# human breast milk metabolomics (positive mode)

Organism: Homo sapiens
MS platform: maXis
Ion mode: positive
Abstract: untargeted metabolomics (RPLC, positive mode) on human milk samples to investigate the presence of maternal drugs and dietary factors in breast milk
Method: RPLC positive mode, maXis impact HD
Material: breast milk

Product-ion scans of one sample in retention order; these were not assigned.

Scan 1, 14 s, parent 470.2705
138.056	28
168.065	20
170.997	31
200.043	23
232.929	30
234.966	25
237.031	25
261.029	73
272.958	23
279.039	100
280.045	21
289.008	28
304.032	20
378.170	20

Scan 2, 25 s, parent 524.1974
119.049	16
123.045	25
127.038	12
136.076	97
137.076	11
145.049	12
147.045	15
163.062	18
165.056	96
166.061	22
180.052	11
182.082	100
183.053	14
184.074	43

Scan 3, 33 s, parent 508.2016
91.043	3
103.051	4
120.081	100
121.085	8
127.036	4
131.049	9
138.053	7
145.051	4
149.061	9
166.086	87
167.089	15
188.055	3
292.119	3
365.108	10

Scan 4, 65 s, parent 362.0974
81.071	44
97.024	62
101.021	40
115.039	35
127.039	51
144.071	35
145.051	58
184.166	39
203.056	50
220.091	41
243.014	37
260.117	100
261.116	48
360.200	88

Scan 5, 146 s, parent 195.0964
85.909	8
85.944	8
105.014	8
107.049	8
109.043	7
110.074	31
111.073	11
123.045	40
138.066	100
139.073	11
140.953	9
149.945	7
156.965	23
174.976	9

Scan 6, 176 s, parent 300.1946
99.044	29
110.106	15
115.039	38
123.119	24
145.049	22
146.052	19
159.064	79
160.076	27
202.107	100
216.124	55
227.137	27
242.135	17
245.150	40
292.966	16

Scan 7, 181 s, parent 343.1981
101.021	16
144.069	10
145.049	32
155.068	10
157.137	11
188.972	12
202.108	100
203.114	12
212.933	15
228.124	20
284.184	13
293.095	10
304.870	10
324.224	10

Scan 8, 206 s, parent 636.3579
110.071	85
183.149	78
205.118	56
209.091	61
252.111	100
294.181	70
322.174	56
363.205	73
393.214	44
415.253	56
420.231	64
420.732	48
448.236	42
588.350	56

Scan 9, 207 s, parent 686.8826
110.073	28
119.082	92
183.150	85
195.076	55
202.119	25
205.120	22
211.145	50
230.114	100
252.111	46
282.181	37
365.206	35
413.731	28
448.230	33
456.274	27

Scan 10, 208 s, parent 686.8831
110.070	33
119.082	67
178.049	19
183.150	62
195.077	33
202.119	34
211.146	40
230.113	100
252.107	30
282.182	44
308.184	18
365.207	35
448.230	31
615.361	24

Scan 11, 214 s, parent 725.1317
183.150	22
184.150	9
188.070	9
226.154	10
227.095	11
229.155	100
230.155	23
316.126	8
339.239	8
423.287	8
482.697	8
483.303	8
510.342	8
562.965	8

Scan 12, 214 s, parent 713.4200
110.074	16
123.117	24
158.088	18
159.068	17
216.123	100
217.128	29
242.139	16
281.155	15
281.989	17
298.202	32
299.209	16
499.303	20
501.281	15
713.420	38

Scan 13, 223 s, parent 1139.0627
114.090	10
183.151	41
211.145	20
285.925	10
286.174	100
287.176	33
385.249	10
849.864	10
852.944	10
864.279	13
889.495	11
922.256	11
1039.008	12
1046.827	12

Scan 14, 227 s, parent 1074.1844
93.924	6
183.149	29
183.184	8
189.125	7
211.145	27
212.148	6
275.319	6
286.177	100
287.180	10
385.248	16
401.245	7
558.315	6
845.385	8
940.100	6

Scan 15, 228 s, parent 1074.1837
183.150	26
189.127	21
189.147	13
211.143	32
244.090	13
286.177	100
287.178	67
391.072	12
411.229	20
462.180	14
673.602	12
749.844	12
797.421	11
840.341	12

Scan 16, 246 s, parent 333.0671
79.875	9
105.038	8
123.939	8
131.053	8
149.013	8
158.019	8
170.929	7
177.051	13
189.978	8
215.989	7
233.001	9
240.018	8
266.982	7
333.067	100

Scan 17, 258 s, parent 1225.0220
110.071	23
155.083	23
172.110	41
200.104	71
230.114	27
285.188	23
313.186	100
314.183	30
381.251	29
426.272	59
862.477	24
863.479	33
1143.642	31
1225.018	26

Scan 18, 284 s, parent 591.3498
91.055	4
105.072	6
117.069	5
131.000	2
155.082	4
179.082	4
191.089	6
233.133	28
234.136	6
246.979	3
278.191	100
279.194	35
280.193	4

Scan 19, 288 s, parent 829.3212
115.085	37
129.101	40
183.152	100
198.124	58
226.120	76
227.108	35
233.130	47
235.106	33
244.167	44
245.128	47
318.144	35
324.226	41
340.164	55
566.323	39

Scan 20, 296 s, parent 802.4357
110.072	24
120.080	27
129.101	29
136.077	25
169.135	19
183.150	27
198.126	20
199.179	21
211.145	27
226.120	100
226.153	16
244.168	16
584.346	21
624.372	19

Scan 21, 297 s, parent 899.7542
110.075	26
129.104	26
138.060	23
159.094	24
183.150	99
198.124	32
211.145	31
226.119	100
226.155	28
227.121	23
240.099	23
420.229	22
436.253	30
687.376	22

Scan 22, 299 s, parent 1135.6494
101.073	30
110.070	30
183.149	42
184.156	25
211.141	48
226.120	100
309.159	39
323.174	35
339.202	23
408.265	23
436.251	22
453.248	25
488.212	29
624.372	37

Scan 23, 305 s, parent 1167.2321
84.042	37
101.071	30
183.152	48
198.124	38
211.142	55
226.120	100
227.124	31
243.105	27
323.172	35
327.166	40
436.256	73
470.239	35
511.282	31
697.372	27

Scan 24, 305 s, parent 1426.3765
86.096	27
146.092	24
183.151	31
226.119	100
227.123	33
257.125	26
260.112	24
323.170	44
388.167	29
437.258	26
484.783	23
511.287	24
519.264	22
598.301	29

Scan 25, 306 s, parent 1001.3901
84.047	28
115.087	27
183.149	44
198.126	27
205.117	27
211.144	58
226.118	100
226.153	30
268.130	46
354.182	32
381.212	48
382.214	26
399.225	31
624.377	26

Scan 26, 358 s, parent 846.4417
119.085	100
120.091	4
129.054	6
133.062	7
135.081	37
147.066	5
281.138	35
283.167	5
303.175	5
415.212	47
416.216	15
417.220	5
437.191	71
438.194	9

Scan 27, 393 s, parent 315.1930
98.974	14
112.990	30
123.114	19
131.003	24
149.014	26
149.061	15
203.109	25
223.048	19
239.135	26
257.140	62
275.151	100
276.162	24
293.164	41
315.195	17

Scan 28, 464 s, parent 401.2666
123.080	12
136.986	14
147.084	12
148.963	14
187.112	13
228.987	12
236.125	13
237.113	12
257.937	13
265.076	13
317.204	28
335.221	12
351.191	13
399.306	100

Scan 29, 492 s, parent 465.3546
101.069	9
114.960	9
130.091	10
158.921	9
172.216	11
184.053	13
210.988	9
236.125	9
247.078	9
285.787	9
315.792	10
353.225	25
463.288	15
465.358	100

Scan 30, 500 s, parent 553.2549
118.971	9
136.998	10
153.025	11
211.089	9
222.903	10
281.158	10
300.984	10
301.139	14
317.053	9
344.151	9
364.709	10
367.292	9
419.182	14
553.253	100

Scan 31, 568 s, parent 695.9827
87.046	100
88.049	31
107.967	37
117.093	69
163.067	30
190.907	33
256.955	31
273.956	29
285.821	31
341.199	46
365.109	43
399.237	44
475.290	44
675.956	31

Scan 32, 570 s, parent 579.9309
82.948	58
101.073	67
117.093	53
158.974	64
172.101	100
173.103	61
173.153	69
237.001	54
242.854	57
413.264	54
445.326	58
447.308	62
503.356	55
577.581	60

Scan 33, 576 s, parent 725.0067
87.045	100
99.089	23
145.088	22
148.993	21
158.966	28
197.120	20
200.126	24
203.132	37
233.181	21
261.173	29
279.271	21
487.352	20
711.015	25
722.499	20

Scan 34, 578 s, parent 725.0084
87.047	100
115.078	44
117.095	42
157.128	28
201.090	29
203.135	66
261.180	60
341.143	30
533.326	31
592.393	28
649.428	47
704.995	58
721.522	33
722.517	32

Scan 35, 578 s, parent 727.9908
87.048	18
184.077	12
198.090	9
203.133	17
341.203	17
359.206	10
365.114	10
399.245	13
400.767	9
475.291	11
488.781	9
591.378	11
704.493	17
727.990	100

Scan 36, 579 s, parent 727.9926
87.047	28
184.895	13
203.132	12
265.259	11
288.210	10
359.211	11
365.113	11
475.319	12
533.341	11
698.498	14
704.471	11
704.985	21
709.474	10
727.994	100

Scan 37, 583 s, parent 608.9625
90.985	88
115.115	72
117.095	84
118.104	58
163.007	59
175.137	86
184.898	100
204.993	59
223.887	69
244.861	58
262.017	77
269.735	61
369.276	81
429.283	82

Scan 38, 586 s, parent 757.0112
87.046	41
203.132	44
343.213	13
366.117	12
417.249	13
533.356	16
650.429	13
675.487	12
707.472	13
733.494	13
733.998	17
734.043	12
755.477	12
757.010	100

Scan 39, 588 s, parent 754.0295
87.047	100
116.095	21
117.099	23
203.131	61
261.175	39
341.201	25
359.208	53
399.245	23
417.256	34
475.296	26
631.421	24
649.448	27
733.504	25
734.012	22

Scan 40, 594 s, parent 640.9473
107.970	17
115.108	13
117.092	18
221.017	14
221.058	13
243.097	12
256.231	13
275.105	12
303.833	13
332.210	13
385.258	13
390.258	16
639.423	12
640.945	100

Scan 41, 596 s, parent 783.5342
87.043	100
108.083	22
145.086	39
175.135	22
200.123	31
203.128	53
216.924	36
261.170	22
319.206	21
359.204	22
458.294	30
475.285	22
762.504	22
763.013	23

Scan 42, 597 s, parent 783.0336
87.044	46
117.092	27
145.084	43
197.120	29
203.130	100
233.171	29
255.154	51
261.171	41
359.198	25
417.246	30
475.303	27
533.322	27
762.505	41
763.005	25

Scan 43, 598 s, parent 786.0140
87.045	11
99.099	9
100.086	8
145.089	10
157.130	9
184.075	9
203.129	18
319.205	8
350.939	11
475.304	11
533.335	11
762.503	12
765.493	11
786.013	100

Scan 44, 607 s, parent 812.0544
87.044	79
117.089	23
175.130	23
176.137	22
200.120	20
203.130	100
233.180	20
359.205	19
418.241	20
475.287	20
591.359	19
647.388	18
707.450	22
792.008	20

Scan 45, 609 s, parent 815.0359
87.045	20
115.073	17
145.083	10
203.129	15
261.171	10
359.203	11
417.251	12
429.279	11
457.276	15
533.343	15
649.413	14
708.453	27
793.038	10
815.038	100

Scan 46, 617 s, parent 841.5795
87.044	87
99.079	47
115.075	28
117.096	27
145.085	45
175.132	60
200.122	62
203.128	100
399.249	23
417.249	25
475.285	38
533.321	37
649.411	26
707.452	31

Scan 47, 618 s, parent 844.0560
87.044	29
99.081	13
145.089	17
197.124	10
200.120	24
203.127	20
261.169	23
417.243	14
533.332	11
765.515	19
820.546	23
821.539	19
824.566	11
844.061	100

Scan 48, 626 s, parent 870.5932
87.045	92
88.050	39
145.086	47
200.119	70
203.131	100
204.136	53
233.176	46
287.177	53
291.213	33
341.188	42
409.926	33
418.246	37
592.373	41
649.403	35

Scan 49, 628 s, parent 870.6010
87.042	99
90.981	35
117.089	80
157.124	52
200.120	100
203.130	74
233.176	42
255.149	39
261.170	40
319.210	35
400.237	37
533.328	48
824.540	38
830.320	36

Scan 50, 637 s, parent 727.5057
99.081	10
107.964	10
113.136	11
140.859	10
226.949	10
313.205	10
421.298	13
445.811	13
488.933	11
685.439	21
698.935	10
704.964	11
706.968	10
727.511	100

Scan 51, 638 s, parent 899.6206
87.046	35
99.081	40
145.084	65
157.100	40
175.131	35
200.129	61
203.128	100
261.171	55
320.205	55
389.258	40
475.302	39
708.457	42
823.521	43
879.076	34

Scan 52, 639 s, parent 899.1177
87.045	95
117.092	100
175.135	88
200.123	93
203.125	90
215.164	50
233.174	70
255.157	57
261.104	40
261.167	98
287.185	64
298.972	46
707.439	75
897.579	46

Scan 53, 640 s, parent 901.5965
87.044	57
115.075	21
145.086	24
146.090	19
203.130	74
229.143	22
258.164	19
261.168	32
341.202	24
417.248	21
419.247	19
430.904	24
649.421	22
901.596	100

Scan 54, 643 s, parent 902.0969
71.071	16
99.085	19
145.086	14
158.956	15
177.013	13
200.122	21
203.128	15
245.114	14
258.154	14
302.954	15
319.210	16
475.289	26
872.581	15
902.101	100

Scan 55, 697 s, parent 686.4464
87.046	28
203.129	44
235.161	38
341.195	36
349.059	29
443.266	31
472.808	28
533.323	29
616.342	30
649.414	29
670.786	34
683.435	38
684.456	33
686.438	100

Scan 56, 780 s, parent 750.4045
119.090	6
235.161	6
277.950	5
285.968	5
435.096	5
695.360	7
709.298	8
709.379	100
710.383	39
710.818	6
711.378	38
712.379	18
713.383	8
748.496	8

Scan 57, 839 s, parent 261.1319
84.965	9
131.052	10
132.080	9
137.145	9
147.082	13
149.057	10
164.105	11
175.111	10
189.091	12
227.141	9
244.128	9
245.155	8
259.139	9
261.133	100

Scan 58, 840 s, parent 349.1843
122.066	11
142.051	9
148.980	9
151.033	10
194.094	11
195.109	8
196.110	9
213.016	18
279.079	10
292.180	9
347.173	12
347.246	10
347.318	9
349.186	100
